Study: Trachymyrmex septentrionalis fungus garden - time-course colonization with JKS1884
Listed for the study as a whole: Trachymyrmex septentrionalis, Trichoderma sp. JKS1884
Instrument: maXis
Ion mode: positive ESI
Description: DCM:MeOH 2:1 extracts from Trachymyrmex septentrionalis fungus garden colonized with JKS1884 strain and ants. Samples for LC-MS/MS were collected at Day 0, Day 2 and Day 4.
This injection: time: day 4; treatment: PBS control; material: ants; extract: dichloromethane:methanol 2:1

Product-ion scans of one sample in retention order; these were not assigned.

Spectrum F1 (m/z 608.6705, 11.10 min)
strong (>30%): 608.6675 606.6755 296.3320
medium (5-30%): 323.3358 352.3935 267.2723 300.3193 592.6013 591.6631 211.1028 340.3925 284.3330 590.5409 282.3231 562.3710 308.3026 310.3146 328.3532

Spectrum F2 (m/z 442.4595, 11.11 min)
strong (>30%): 340.3952 338.3773 356.3837 339.3815
medium (5-30%): 357.3812 424.4776 425.4479 130.1293 424.4507 394.4472 439.4815 296.3190 341.3983 173.0499 384.3973 371.4017 282.3087 354.3786

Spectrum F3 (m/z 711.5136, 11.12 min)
strong (>30%): 643.5327 644.5380
medium (5-30%): 551.3365 645.5384 495.2684 607.4105 245.0916 552.3312 327.2365 484.3079 496.2498
weak (<5%): 609.4123 377.3215 347.1839 325.1555

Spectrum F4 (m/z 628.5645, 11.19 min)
strong (>30%): 628.5656
medium (5-30%): 299.0557 590.7030 300.2762 168.0547 225.0518 359.0150 625.6191 567.9773 287.0097 389.3849
weak (<5%): 377.3713 326.3751

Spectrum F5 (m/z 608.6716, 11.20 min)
strong (>30%): 276.2680 608.6665 606.6607 277.2719 312.3296
medium (5-30%): 296.3319 352.3894 294.2746 295.2844 259.2448 324.3330 323.3333 297.3327 133.0948 109.1030 353.4095 590.6495 264.2747

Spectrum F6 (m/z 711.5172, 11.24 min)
strong (>30%): 643.5310 644.5329
medium (5-30%): 645.5391 339.2901 552.3324 664.4724
weak (<5%): 608.3786 361.2745 127.0843 331.2257 219.1739 495.2584 145.1048 440.2046 521.5417 607.3461 300.3180 709.1673

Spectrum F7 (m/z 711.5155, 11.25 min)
strong (>30%): 643.5248 644.5300
medium (5-30%): 645.5277 496.2650 552.3317 607.3889 361.2657 339.2899 551.3317 340.2995 133.0736 663.4603
weak (<5%): 646.5383 709.1469 129.0978 683.5880 164.9380 305.2322

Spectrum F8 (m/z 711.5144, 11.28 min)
strong (>30%): 643.5264 644.5300
medium (5-30%): 645.5350 607.3888
weak (<5%): 552.3374 663.4492 608.3842 495.2608 147.1188 608.4209 551.3260 496.2655 184.0687 663.4872 306.2375 349.3513 327.2256 474.3403

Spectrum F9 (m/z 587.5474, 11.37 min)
strong (>30%): 587.5468
medium (5-30%): 340.3958
weak (<5%): 584.3467 341.3107 361.3340 280.3081

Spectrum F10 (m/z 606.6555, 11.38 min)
strong (>30%): 606.6556 352.3902
medium (5-30%): 296.3326 297.3293 340.3988 284.3327 282.2810 590.6505 310.2929 353.3990 328.3608 520.5818 323.3277 604.4747 95.0931 603.4003 324.3625 191.0712

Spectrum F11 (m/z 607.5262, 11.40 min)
strong (>30%): 607.5251
medium (5-30%): 282.2772 309.3240 310.3051 323.3287 340.3953
weak (<5%): 282.3168 591.6698 283.2769 296.3123 605.6601 252.2581 267.2681 327.3402 565.5608 327.3970 111.1255 300.3509

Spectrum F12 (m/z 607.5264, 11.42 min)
strong (>30%): 607.5255
medium (5-30%): 310.3098 282.2792 323.3323 352.3929 299.3029 327.3372 296.3280 604.6735 311.3095 297.3426 267.2659 309.3170
weak (<5%): 324.3281 268.2817 283.2859 312.3566 284.3306

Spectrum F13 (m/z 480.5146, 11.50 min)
strong (>30%): 480.5121
medium (5-30%): 228.2323 284.2945 256.2712
weak (<5%): 242.2851 228.2761 102.0977 200.2122 97.1034 119.9598 345.3812 355.3680 111.0857 257.2968 153.0698 240.2295 309.3488 311.1762

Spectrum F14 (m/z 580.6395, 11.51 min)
strong (>30%): 578.6575 580.6339 300.3293
medium (5-30%): 324.3590 301.3319 352.4070 295.2956 284.2589 282.3197 282.2759 562.6293 326.3836 352.3808 328.3569 172.9661 299.3095 333.9808 350.1981

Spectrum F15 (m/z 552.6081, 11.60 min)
strong (>30%): 552.6044 550.6194 296.3317 356.3904
medium (5-30%): 357.3922 338.3738 297.3359 272.2972 282.3167 534.6010 298.3092 300.3269 284.3387 535.5952 163.0900 294.3196 398.4128
weak (<5%): 247.0492

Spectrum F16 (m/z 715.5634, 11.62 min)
strong (>30%): 433.3057 715.5612
medium (5-30%): 434.3122 435.3097
weak (<5%): 263.1791 117.9692 110.1088 157.0653 171.0874 323.2192 151.1473 359.0311 547.3236 318.2148 191.1833 351.1600 195.0658 354.4033

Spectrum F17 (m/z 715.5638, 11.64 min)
strong (>30%): 433.3069 434.3118 715.5613
medium (5-30%): 451.3123 435.3127
weak (<5%): 697.5549 109.1033 157.1029 193.0849 213.1290 436.3305 195.0960

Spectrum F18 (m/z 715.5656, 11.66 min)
strong (>30%): 433.3040 434.3100 715.5682
weak (<5%): 435.3069 451.3116

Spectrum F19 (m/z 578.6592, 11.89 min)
strong (>30%): 300.3244 324.3553 326.3754 352.3944 576.6376
medium (5-30%): 270.3245 296.3272 266.0988 282.3206 342.3925 356.3362 280.2967 145.1455 366.3304 297.3250 563.6432

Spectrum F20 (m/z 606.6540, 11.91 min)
strong (>30%): 606.6556
medium (5-30%): 352.3972 267.2719 296.3313 604.6817 323.3261 590.6372 356.3724
weak (<5%): 282.3094 590.6782 298.3088 109.1060 268.2754 284.3258 591.7056 97.1054 591.6516 151.1533

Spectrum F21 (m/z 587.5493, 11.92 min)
strong (>30%): 587.5502
medium (5-30%): 96.0867 284.3311 284.3099 155.1127 364.2265 546.9964 420.4054 499.3547 291.2036

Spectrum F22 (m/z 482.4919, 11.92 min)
strong (>30%): 480.5514
medium (5-30%): 356.3893 284.3335 352.3991 256.2982 300.3334 285.3330 191.0539 138.1375 288.2965 311.3521 223.0018 367.8214 182.1891 464.4760 377.2675 378.4194

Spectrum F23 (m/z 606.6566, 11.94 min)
strong (>30%): 606.6563
medium (5-30%): 296.3334 267.2661 326.3800 352.4038 323.3225 268.2842 604.6815 353.3860 603.4492 300.3130
weak (<5%): 603.5128 604.6024 353.3567 604.6424 448.2516 284.3335 531.4299

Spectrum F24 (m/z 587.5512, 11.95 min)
strong (>30%): 587.5452
medium (5-30%): 386.2846 299.1647 568.9948 368.9880 585.5929 446.3350

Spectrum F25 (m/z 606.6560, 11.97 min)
strong (>30%): 606.6570
medium (5-30%): 296.3308 352.3930 267.2619 590.6433 284.3328 323.3318 298.3426 356.3866 328.3711 353.3971 254.8446
weak (<5%): 549.3445 308.3224 412.4337 603.5495 466.4995 160.0741

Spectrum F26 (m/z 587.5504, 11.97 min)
strong (>30%): 587.5475
medium (5-30%): 152.1517 585.5786 437.1483 332.9858 419.9501 141.0346 584.5628

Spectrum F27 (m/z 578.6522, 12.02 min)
strong (>30%): 578.6536 300.3269
medium (5-30%): 576.6394 270.3113 338.3775 326.3690 284.3286 324.3619 296.3308 562.6095 298.3449 300.2906 343.3326 96.0869 124.1292 560.5742 576.0836 340.3863

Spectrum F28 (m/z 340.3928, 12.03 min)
strong (>30%): 340.3888
medium (5-30%): 151.9908 338.3789 204.1158 325.3628 256.2566 338.2265

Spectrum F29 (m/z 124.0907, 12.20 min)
strong (>30%): 124.0913
medium (5-30%): 107.0640 121.0916 122.0891
weak (<5%): 108.0643

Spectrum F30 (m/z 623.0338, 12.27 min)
strong (>30%): 540.0055 623.0313 477.9884 558.0160
medium (5-30%): 393.9731 475.9967 455.9881 413.9757 331.9536 541.0092 351.9602 415.9705 289.9403 353.9551 287.9507 226.9535 333.9514 494.0051

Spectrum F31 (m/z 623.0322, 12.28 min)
strong (>30%): 540.0074 623.0322 558.0195 477.9897
medium (5-30%): 475.9937 455.9888 393.9722 541.0063 351.9589 413.9720 331.9529 415.9733 290.9258 457.9784 353.9560 216.9264 287.9401 395.9668

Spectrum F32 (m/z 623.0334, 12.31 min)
strong (>30%): 540.0034 623.0306 558.0164 477.9900
medium (5-30%): 455.9883 475.9932 393.9694 541.0084 415.9695 331.9536 413.9716 457.9849 353.9583 333.9521 351.9607 269.9384
weak (<5%): 373.9584 349.9617

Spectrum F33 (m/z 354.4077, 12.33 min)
strong (>30%): 354.4079 230.1403
medium (5-30%): 254.1376 125.0047 258.1715 231.1407 189.1113 148.0916 184.0699 311.2939 212.1311 131.0886 116.1086
weak (<5%): 230.1095 189.0179 124.0836 214.1174 227.9104

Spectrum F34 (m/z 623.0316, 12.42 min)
strong (>30%): 540.0067 623.0330 477.9909 558.0163
medium (5-30%): 393.9703 475.9932 455.9876 413.9787 415.9735 331.9545 351.9593 541.0103 457.9822 291.9384 290.9284 353.9555 395.9690 269.9399

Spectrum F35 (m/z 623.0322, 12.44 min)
strong (>30%): 623.0341 540.0056 477.9887
medium (5-30%): 558.0165 475.9933 455.9875 393.9699 413.9752 415.9710 331.9531 541.0091 289.9423 351.9610 353.9560
weak (<5%): 395.9635 457.9833 287.9504 269.9372

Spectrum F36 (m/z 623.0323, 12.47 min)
strong (>30%): 623.0333 540.0070 477.9886 558.0179
medium (5-30%): 393.9705 475.9937 455.9867 415.9726 541.0103 413.9764 331.9535 351.9616 457.9831 353.9554 289.9432
weak (<5%): 559.0190 395.9659 333.9484

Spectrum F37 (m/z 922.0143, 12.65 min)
strong (>30%): 922.0082
medium (5-30%): 266.9066 622.0251 705.9824 520.8504 519.6926
weak (<5%): 499.4137 507.7729 789.9802 265.9188 646.5010 357.0752 603.6797 784.2399 282.8797 724.0144 276.9744 776.3821

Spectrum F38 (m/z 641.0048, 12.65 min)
strong (>30%): 602.0270
medium (5-30%): 540.0089 641.0124 603.0325 622.0297 604.0651 494.0168 538.3890 582.0151 350.8801 282.8764 290.8943 461.3736 212.9591 519.9977 522.7191 469.0279 288.9195

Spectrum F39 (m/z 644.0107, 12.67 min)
strong (>30%): 644.0127
medium (5-30%): 602.0353 603.0151 542.0064 622.0331 538.0151 139.0867 409.4362 540.0089 518.0012 637.9826 640.6583 274.9348 489.1944 146.0047 451.8689
weak (<5%): 258.9295 519.2358

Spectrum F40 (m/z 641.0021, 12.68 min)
strong (>30%): 602.0241
medium (5-30%): 603.0160 641.0076 250.9417 582.0282 622.0182 518.0031 539.9988 549.1910 432.7903 573.6746 601.8445 552.7413 444.7495 490.1321 493.7242 354.9140 300.3702

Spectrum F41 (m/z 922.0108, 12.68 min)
strong (>30%): 922.0065
medium (5-30%): 622.0303 710.8256 581.3423 198.0461 540.0370 906.2156 795.9688 584.9494
weak (<5%): 518.8201 623.0032 583.1647 797.7515 713.9582 250.9461 295.8982 309.9341 391.8582

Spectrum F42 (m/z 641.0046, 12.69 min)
strong (>30%): 602.0190
medium (5-30%): 603.0255 622.0429 641.0124 176.1125 441.8748 398.9509 209.0799 462.1609 582.0116 250.9044 516.3441 637.9957 630.9924 604.0292 587.2230 393.9110 623.0309

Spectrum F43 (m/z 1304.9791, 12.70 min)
strong (>30%): 701.9617 703.9599 622.0224
medium (5-30%): 702.9658 623.0250 704.9485 713.9679 683.9916 685.9529 248.9079 683.9427 724.9742 705.9963 918.0793 540.0104 711.9468 701.8895 1005.7528

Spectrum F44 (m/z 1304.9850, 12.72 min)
strong (>30%): 701.9634 703.9573 622.0298
medium (5-30%): 702.9675 1304.9918 683.9437 623.0381 685.9662 685.9329 851.9378 971.2698 684.9282 704.9847 581.8622 705.9448
weak (<5%): 687.3302 1130.5820 705.9972

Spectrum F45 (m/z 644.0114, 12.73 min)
strong (>30%): 644.0092 602.0200
medium (5-30%): 622.0345 477.9857 603.0057 604.0276 617.9619 415.9677 393.9595 435.9785 542.0042 581.0342 599.9655 252.9854 481.7229 537.8440 503.7006 384.8151

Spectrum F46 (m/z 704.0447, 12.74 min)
strong (>30%): 644.0116 602.0244 622.0266
medium (5-30%): 645.0154 604.0481 288.0524 158.9317 266.9132 518.8163 558.6678 597.9781 685.9904 680.0015 607.7047 471.4615 582.0192 479.3084 542.0021

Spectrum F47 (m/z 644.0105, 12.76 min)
strong (>30%): 644.0112 602.0219
medium (5-30%): 582.0165 455.9824 561.9968 603.0261 518.0006 540.0200 393.9704 622.0416 227.9314 363.7285 563.0131 435.9802 244.9205 373.9689 288.9929 265.0768

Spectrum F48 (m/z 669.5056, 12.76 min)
strong (>30%): 622.0313 602.0157
medium (5-30%): 623.0300 641.0016 540.0070 624.0289 566.6466 603.0370 533.1627 167.0607 266.9278 601.9594 637.8666
weak (<5%): 584.2917 463.7042 558.0194 648.9814 554.3204

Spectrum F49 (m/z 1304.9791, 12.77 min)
strong (>30%): 701.9642 622.0279 703.9647
medium (5-30%): 702.9738 683.9496 704.9581 1130.8414 705.9852 913.3720 713.9473 885.4921 1138.0188 685.9504 1108.1925 684.9332 724.9763 702.9044
weak (<5%): 323.9074

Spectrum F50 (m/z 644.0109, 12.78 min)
strong (>30%): 644.0054 602.0220
medium (5-30%): 603.0143 622.0215 637.9637 250.9426 542.0013 413.9703 638.9756 309.9617 523.6829 601.9576 214.9924 619.9593 582.0010 373.9795 470.9143 514.6538

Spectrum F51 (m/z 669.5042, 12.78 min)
strong (>30%): 622.0309 602.0201
medium (5-30%): 623.0275 540.0022 641.0003 649.0105
weak (<5%): 624.0431 640.0049 132.9984 450.9456 490.8352 658.6348 650.9861

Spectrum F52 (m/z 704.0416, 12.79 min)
strong (>30%): 644.0161
medium (5-30%): 602.0311 622.0314 250.9359 582.0342 603.0220 602.1436 204.9883 613.0256 645.0072 589.2747 342.8154 664.1527 516.8480 612.8696 454.2979 250.9081 597.8594

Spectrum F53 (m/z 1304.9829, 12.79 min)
strong (>30%): 701.9601 622.0251 703.9566
medium (5-30%): 1304.9869 702.9611 705.9721 918.3433 1174.0139 685.9683 724.9642 878.5971 683.9363 704.9765 175.0309 913.6976 306.8976 846.7898 713.9475

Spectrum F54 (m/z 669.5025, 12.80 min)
strong (>30%): 622.0289 602.0217
medium (5-30%): 623.0287 540.0092 641.0066 649.9821 244.9234 477.9973 541.3266 563.6171 637.9630
weak (<5%): 573.0354 400.0407 311.1353 413.9740 649.4997 611.6878 533.7949

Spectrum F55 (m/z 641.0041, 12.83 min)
strong (>30%): 602.0273
medium (5-30%): 603.0247 622.0463 641.0048 540.0125 250.9420 521.9932 518.0123 538.0214 455.9793
weak (<5%): 435.9743 582.0215 408.3120 529.1450 181.0608 136.0778 433.7143 579.7357

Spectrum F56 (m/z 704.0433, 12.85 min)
strong (>30%): 644.0151
medium (5-30%): 602.0315 645.0082 622.0280 685.9750 623.0288 643.9028 456.9787 643.9548 351.0116 540.0076 493.1248 539.8346 289.0182 455.9826 155.0204
weak (<5%): 354.9471 193.0338

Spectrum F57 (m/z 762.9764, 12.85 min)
strong (>30%): 677.9629 695.9862 739.9659 602.0229 721.9500
medium (5-30%): 540.0085 705.9788 696.9728 713.9867 622.0272 738.9722 720.9573 740.9557 603.0102 693.9995 393.9696 698.9711 693.9537

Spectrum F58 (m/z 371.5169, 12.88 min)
strong (>30%): 290.9773 249.9679 308.0000 335.1573 157.0040 270.9592 175.0093 259.9704 330.8524 183.9944 331.9523 248.8922 275.8890

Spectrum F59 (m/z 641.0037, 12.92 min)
strong (>30%): 602.0247
medium (5-30%): 603.0281 641.0053 582.0247 622.0313 518.0049 225.9904 425.8006 318.0000 601.9496 604.0549
weak (<5%): 282.8813 199.1523 181.0121 541.9875 393.8402 460.7501 510.7775

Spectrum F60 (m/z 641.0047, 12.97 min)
strong (>30%): 602.0232
medium (5-30%): 640.9985 603.0179 518.0015 561.9958
weak (<5%): 582.0118 604.0419 622.0182 411.1782 542.9601 486.7571 360.9871 372.8165 520.0001 519.0035 583.0158 563.7499 393.9643
